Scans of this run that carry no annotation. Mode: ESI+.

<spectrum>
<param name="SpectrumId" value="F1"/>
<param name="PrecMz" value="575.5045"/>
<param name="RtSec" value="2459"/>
<mass>135.1622 163.1030 165.1300 179.0551 191.1065 219.2593 221.1304 237.2580 247.2682 265.3282 314.3528 321.3322 455.4727 501.6880 515.5555 517.6696 539.6910 540.3269 557.5473 558.5632 559.5729 567.1031</mass>
<h>24 23 14 12 16 32 15 100 25 86 12 47 18 42 29 35 22 13 73 35 22 12</h>
</spectrum>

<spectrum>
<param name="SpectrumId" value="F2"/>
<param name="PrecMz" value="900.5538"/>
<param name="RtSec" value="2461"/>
<mass>441.4346 483.5829 497.5405 511.5093 514.3233 547.5300 603.2781 608.4150 627.4441 697.7290 713.7298 715.8284 746.9036 764.5685 771.6053 772.3635 780.7617 797.7767 814.5449 840.5721 841.7572 882.9901</mass>
<h>15 25 54 24 15 29 13 20 72 19 59 100 14 13 14 14 28 16 16 51 12 19</h>
</spectrum>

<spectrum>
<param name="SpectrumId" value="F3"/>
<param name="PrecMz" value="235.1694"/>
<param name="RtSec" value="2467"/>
<mass>70.9171 94.8597 97.1081 118.0799 131.0310 132.1033 137.0342 157.1252 175.1126 177.1242 179.1724 189.0051 193.0725 206.9511 217.0523</mass>
<h>4 5 4 100 2 2 7 4 13 4 11 2 3 4 35</h>
</spectrum>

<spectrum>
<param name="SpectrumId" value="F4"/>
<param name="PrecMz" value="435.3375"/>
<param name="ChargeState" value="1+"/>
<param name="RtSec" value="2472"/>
<mass>85.0095 99.0818 100.0669 127.0253 128.0386 141.0393 142.1761 149.0494 275.2719 276.1932 277.2187 289.1942 290.2736 291.1695 294.3080 295.3003 308.3430 375.1706 377.3956 417.4418 418.4228 426.9574</mass>
<h>60 9 15 62 62 72 50 13 29 41 51 31 52 100 14 22 14 10 27 86 15 11</h>
</spectrum>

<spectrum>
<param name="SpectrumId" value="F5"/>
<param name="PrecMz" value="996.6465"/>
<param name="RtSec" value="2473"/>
<mass>307.0779 492.4949 590.4141 672.7472 730.3260 781.7463 796.3894 810.6586 816.3600 842.0426 856.9127 875.3500 880.7970 912.2881 916.5053 936.5983 937.7187 959.3016 978.9116 979.6540</mass>
<h>5 21 4 33 9 6 7 21 5 25 4 3 3 3 7 13 7 6 100 15</h>
</spectrum>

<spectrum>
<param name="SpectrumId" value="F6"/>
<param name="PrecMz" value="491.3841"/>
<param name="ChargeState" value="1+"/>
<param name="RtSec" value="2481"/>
<mass>163.0574 225.1266 237.1838 270.1920 329.3791 359.1854 389.1106 391.4258 399.7135 403.3824 405.8878 431.3783 433.5003 434.4372 435.4107 446.4572 455.4627 464.8542 473.5793 474.5036 482.0130 482.9564</mass>
<h>10 7 8 9 6 9 9 14 7 11 13 60 17 6 13 12 25 15 100 28 8 29</h>
</spectrum>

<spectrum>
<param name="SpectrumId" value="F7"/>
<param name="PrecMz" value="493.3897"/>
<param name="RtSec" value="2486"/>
<mass>195.0789 237.1287 270.2918 327.3623 339.1007 349.3123 377.3620 405.3779 408.9034 411.3733 417.3822 423.3393 429.8140 433.5162 435.5290 437.4527 440.5338 448.4263 457.5153 463.5355 475.4803 476.5086</mass>
<h>4 4 19 8 9 82 11 24 5 6 5 4 4 34 23 7 6 20 8 6 100 9</h>
</spectrum>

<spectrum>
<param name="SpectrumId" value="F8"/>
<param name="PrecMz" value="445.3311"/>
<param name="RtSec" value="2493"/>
<mass>83.0805 85.1141 97.0979 99.1180 139.0603 141.0964 149.0367 167.0904 217.0806 287.0666 289.2464 305.2568 307.2115 341.1443 385.1264 387.4577 400.3094 417.4255 427.4480 428.3921 429.1553 429.7616</mass>
<h>6 10 4 6 51 23 13 5 2 13 25 11 94 4 3 3 3 2 21 12 100 5</h>
</spectrum>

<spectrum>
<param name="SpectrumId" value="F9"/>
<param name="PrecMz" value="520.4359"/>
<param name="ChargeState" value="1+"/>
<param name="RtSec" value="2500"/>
<mass>123.0587 221.2546 317.3745 332.3801 334.9777 358.2556 378.4572 385.3145 403.4798 404.4656 409.1738 420.3963 424.4690 435.2983 438.4353 460.2289 462.2793 475.5327 485.6969 502.8692 503.5100 504.3506</mass>
<h>7 12 13 9 8 9 6 10 6 15 12 11 7 8 27 14 7 10 10 88 100 8</h>
</spectrum>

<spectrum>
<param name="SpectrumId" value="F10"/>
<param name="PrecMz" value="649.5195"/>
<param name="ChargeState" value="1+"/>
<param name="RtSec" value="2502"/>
<mass>145.0807 159.0235 184.0642 195.1732 213.1724 247.2864 259.2617 300.6971 309.3400 315.3484 339.3636 343.3992 385.3692 455.4440 536.7546 543.2815 561.8468 564.5266 591.7084 593.4300 603.9067 631.3804</mass>
<h>10 10 13 23 12 11 9 12 14 12 100 14 9 11 11 12 17 10 14 9 11 17</h>
</spectrum>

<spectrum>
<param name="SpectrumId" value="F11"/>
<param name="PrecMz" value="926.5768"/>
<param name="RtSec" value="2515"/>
<mass>286.9870 308.9587 310.1859 516.7177 527.5868 547.4107 595.2111 613.3626 614.5196 625.6653 640.2936 763.8635 765.6765 799.6024 806.5098 815.7602 841.6717 852.6748 868.5899 873.8146 908.7237 909.5225</mass>
<h>65 41 24 21 35 23 42 33 23 27 26 22 27 24 26 30 100 49 33 22 20 68</h>
</spectrum>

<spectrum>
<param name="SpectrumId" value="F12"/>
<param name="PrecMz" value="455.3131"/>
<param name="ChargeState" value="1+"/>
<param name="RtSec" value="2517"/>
<mass>159.0976 174.9261 208.9303 217.1332 227.2014 315.1828 323.3798 329.2449 343.2353 384.3524 392.3981 397.3405 398.3496 399.3083 400.2710 403.1916 410.4054 413.2819 419.3528 437.5069 438.4531 446.9651</mass>
<h>6 42 9 11 6 100 7 12 9 7 9 9 7 54 7 10 7 10 12 88 48 22</h>
</spectrum>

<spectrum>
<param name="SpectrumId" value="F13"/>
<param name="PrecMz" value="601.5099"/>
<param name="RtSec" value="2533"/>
<mass>131.0983 177.0898 202.1105 203.2328 204.1642 247.1603 269.2809 271.3033 313.3225 314.3328 315.3227 329.2727 345.2121 454.4533 471.3867 481.4519 484.5125 517.6127 525.5781 583.6655 584.5593 593.6387</mass>
<h>2 3 2 3 5 3 7 3 56 100 64 3 2 2 7 3 2 3 2 15 13 3</h>
</spectrum>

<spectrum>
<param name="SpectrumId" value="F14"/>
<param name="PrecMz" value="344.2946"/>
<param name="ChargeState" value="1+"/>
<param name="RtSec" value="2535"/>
<mass>96.1118 106.0651 213.0776 213.9647 240.2909 241.1589 255.2628 256.2422 263.2341 272.1630 281.9681 283.2849 285.3185 299.3457 301.0102 309.0968 326.0118 327.3405 329.3438 330.3698</mass>
<h>5 26 18 23 15 17 22 24 57 14 20 17 11 32 31 32 34 100 27 7</h>
</spectrum>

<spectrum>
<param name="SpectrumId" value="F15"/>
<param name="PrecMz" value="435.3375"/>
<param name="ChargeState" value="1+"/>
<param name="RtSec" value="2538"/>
<mass>99.0980 127.1405 128.0779 141.1258 142.1316 143.1486 149.0167 151.0202 179.1782 276.0887 277.0691 289.2017 290.2774 291.2022 295.1964 309.1740 323.0267 375.4392 377.3501 399.4246 417.4527 426.9657</mass>
<h>19 58 23 76 25 19 20 18 16 81 77 16 69 51 19 22 18 26 30 20 100 16</h>
</spectrum>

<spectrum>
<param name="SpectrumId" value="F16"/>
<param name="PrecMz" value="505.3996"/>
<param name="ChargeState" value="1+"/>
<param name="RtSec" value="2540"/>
<mass>206.9250 208.2402 285.1872 295.1705 296.3080 307.3219 350.4193 407.3076 417.7529 421.4076 429.5125 431.3887 446.7249 447.4780 459.5482 460.5196 470.5119 477.4219 487.5265 488.5265 496.7021 499.4619</mass>
<h>6 7 6 9 7 7 7 15 14 8 13 10 30 15 29 8 6 11 100 18 44 11</h>
</spectrum>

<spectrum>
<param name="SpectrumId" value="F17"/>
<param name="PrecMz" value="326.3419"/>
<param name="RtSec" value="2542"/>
<mass>85.1152 123.0579 127.0716 132.0254 137.1097 175.0104 186.1663 198.1016 218.1576 225.1647 251.0617 251.9522 263.9636 265.2469 265.9402 268.2346 281.2525 284.7950 291.3586 296.7727 298.3192 309.2917</mass>
<h>7 5 9 11 8 21 12 17 5 7 100 6 5 8 13 21 6 23 13 12 6 19</h>
</spectrum>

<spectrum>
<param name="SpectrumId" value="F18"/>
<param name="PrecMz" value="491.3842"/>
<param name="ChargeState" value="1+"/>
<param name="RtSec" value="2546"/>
<mass>109.0219 118.9646 175.0924 191.2058 247.1640 281.2010 319.2592 330.3969 331.2100 389.4742 417.3017 431.4474 433.3250 434.5079 435.4095 439.7209 446.4228 455.5060 463.4706 473.5234 474.3799 482.4376</mass>
<h>6 5 4 5 3 5 4 4 6 4 11 23 9 6 6 7 29 8 5 100 41 6</h>
</spectrum>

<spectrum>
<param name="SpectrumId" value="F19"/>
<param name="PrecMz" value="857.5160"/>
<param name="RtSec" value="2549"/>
<mass>282.9465 575.5094 597.6090 603.3412 615.6176 770.6238</mass>
<h>100 30 62 2 5 5</h>
</spectrum>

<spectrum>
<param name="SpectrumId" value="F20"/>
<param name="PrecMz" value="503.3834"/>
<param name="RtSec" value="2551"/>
<mass>143.0345 149.1038 234.2772 247.0393 247.9832 251.1054 279.3046 281.1279 293.2640 314.2198 319.3330 323.2836 377.3268 389.8328 412.4688 415.2499 417.9839 419.5106 443.3607 445.5341 446.1832 485.8083</mass>
<h>8 13 12 14 8 20 10 15 14 9 15 9 8 12 18 16 15 9 8 22 11 100</h>
</spectrum>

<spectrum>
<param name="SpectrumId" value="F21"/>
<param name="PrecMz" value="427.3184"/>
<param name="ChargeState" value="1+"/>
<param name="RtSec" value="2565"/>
<mass>98.0755 101.0596 111.0442 129.0548 132.0191 211.8237 217.1237 220.0636 220.0787 222.1088 237.1627 259.1768 328.2692 396.4214 397.9037 409.3487 427.3188</mass>
<h>4 6 14 10 4 4 7 3 4 4 4 4 5 5 4 5 100</h>
</spectrum>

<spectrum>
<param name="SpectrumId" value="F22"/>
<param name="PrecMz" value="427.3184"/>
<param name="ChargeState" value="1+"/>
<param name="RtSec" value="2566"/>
<mass>83.0045 111.0048 129.0118 141.0224 161.1170 185.0449 195.0862 201.0956 203.0874 217.1257 231.1906 239.1518 269.1572 287.1106 297.2575 307.0960 315.2975 321.2867 367.0259 405.7717 408.3133 409.4368</mass>
<h>2 6 13 3 3 13 4 4 5 7 5 4 100 15 6 3 16 2 4 2 4 44</h>
</spectrum>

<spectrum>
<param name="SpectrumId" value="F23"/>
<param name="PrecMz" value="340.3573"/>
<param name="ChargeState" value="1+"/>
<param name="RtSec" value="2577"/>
<mass>97.0585 98.0965 99.1298 139.0336 145.0288 163.2039 169.0981 209.1939 217.2704 229.9142 247.2546 270.3368 280.2816 281.1954 285.2668 294.1326 295.2386 297.9843 304.3057 322.3155 323.3288 340.3550</mass>
<h>21 6 7 9 9 11 12 9 12 11 7 13 13 10 10 20 27 31 19 100 41 9</h>
</spectrum>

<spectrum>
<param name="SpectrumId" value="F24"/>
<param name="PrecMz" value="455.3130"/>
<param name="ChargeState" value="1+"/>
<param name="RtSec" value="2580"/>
<mass>140.1630 171.0034 174.9750 197.1205 225.2455 228.2059 281.2599 283.2303 315.2350 329.2235 333.2825 343.7314 381.2456 395.4257 397.3069 409.4408 413.5079 419.4951 428.4273 437.2988 438.4450 445.9835</mass>
<h>6 13 12 14 23 7 18 7 70 23 8 11 7 14 16 8 7 19 6 100 56 13</h>
</spectrum>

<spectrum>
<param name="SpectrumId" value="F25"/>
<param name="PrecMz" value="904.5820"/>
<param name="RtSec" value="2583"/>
<mass>287.1180 318.3890 443.9897 480.3775 510.1818 520.4966 542.3909 625.7137 626.8521 628.6995 647.7263 716.6058 720.5616 784.7909 826.7167 844.7946 845.4917 846.8855 869.4730 886.8248 887.7256 896.3142</mass>
<h>100 8 11 9 22 10 14 7 23 15 10 13 17 18 11 23 12 19 17 37 51 19</h>
</spectrum>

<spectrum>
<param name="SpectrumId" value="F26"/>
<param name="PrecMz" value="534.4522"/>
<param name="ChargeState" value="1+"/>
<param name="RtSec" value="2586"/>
<mass>154.1324 252.1716 262.2498 269.3073 307.3803 312.0776 315.3802 323.2839 403.4961 420.7494 433.2547 438.4864 473.5338 474.4772 479.5084 488.5042 491.0478 499.5140 506.7047 516.4933 517.5411 525.7816</mass>
<h>9 14 10 11 26 9 8 8 10 11 9 9 11 8 9 12 9 8 8 84 100 39</h>
</spectrum>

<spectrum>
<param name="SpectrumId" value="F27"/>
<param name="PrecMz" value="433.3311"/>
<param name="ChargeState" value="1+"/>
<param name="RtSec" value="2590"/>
<mass>85.0183 99.0860 127.0047 141.0180 148.9526 275.0592 287.3500 289.0551 293.2025 307.1999 320.8816 415.4072</mass>
<h>36 13 47 63 49 96 2 100 24 21 2 6</h>
</spectrum>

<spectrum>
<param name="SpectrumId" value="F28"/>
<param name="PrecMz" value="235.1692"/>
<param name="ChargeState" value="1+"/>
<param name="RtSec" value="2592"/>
<mass>97.1104 109.0676 118.1211 121.0233 128.9090 145.0415 173.1976 175.1667 177.2270 179.1133 192.1786 193.0797</mass>
<h>5 5 100 22 8 4 24 14 7 16 24 41</h>
</spectrum>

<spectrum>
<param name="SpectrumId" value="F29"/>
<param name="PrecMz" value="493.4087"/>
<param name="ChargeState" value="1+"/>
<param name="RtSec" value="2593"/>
<mass>433.5244 437.3519 446.5167 447.7614 448.4498 476.4260 484.4443</mass>
<h>3 7 3 23 100 6 2</h>
</spectrum>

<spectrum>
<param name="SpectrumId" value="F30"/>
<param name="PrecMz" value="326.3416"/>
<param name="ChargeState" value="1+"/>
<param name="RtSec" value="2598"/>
<mass>69.0747 83.1132 85.0079 97.0601 111.0908 116.1292 144.0369 170.1770 198.2410 212.1430 214.2472 228.1996 240.0784 242.3060 252.1122 256.3051 268.2977 270.2974 284.3164 290.3344 308.2584 309.2261</mass>
<h>27 33 38 31 20 23 19 22 26 24 53 60 35 100 24 79 47 65 28 27 56 40</h>
</spectrum>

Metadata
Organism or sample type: Homo sapiens
Instrument: LTQ Orbitrap Velos
Treatment: icMERS-CoV infection
Time: 12 h
Method: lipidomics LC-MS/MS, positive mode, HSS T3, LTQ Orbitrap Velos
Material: primary lung fibroblasts
Title: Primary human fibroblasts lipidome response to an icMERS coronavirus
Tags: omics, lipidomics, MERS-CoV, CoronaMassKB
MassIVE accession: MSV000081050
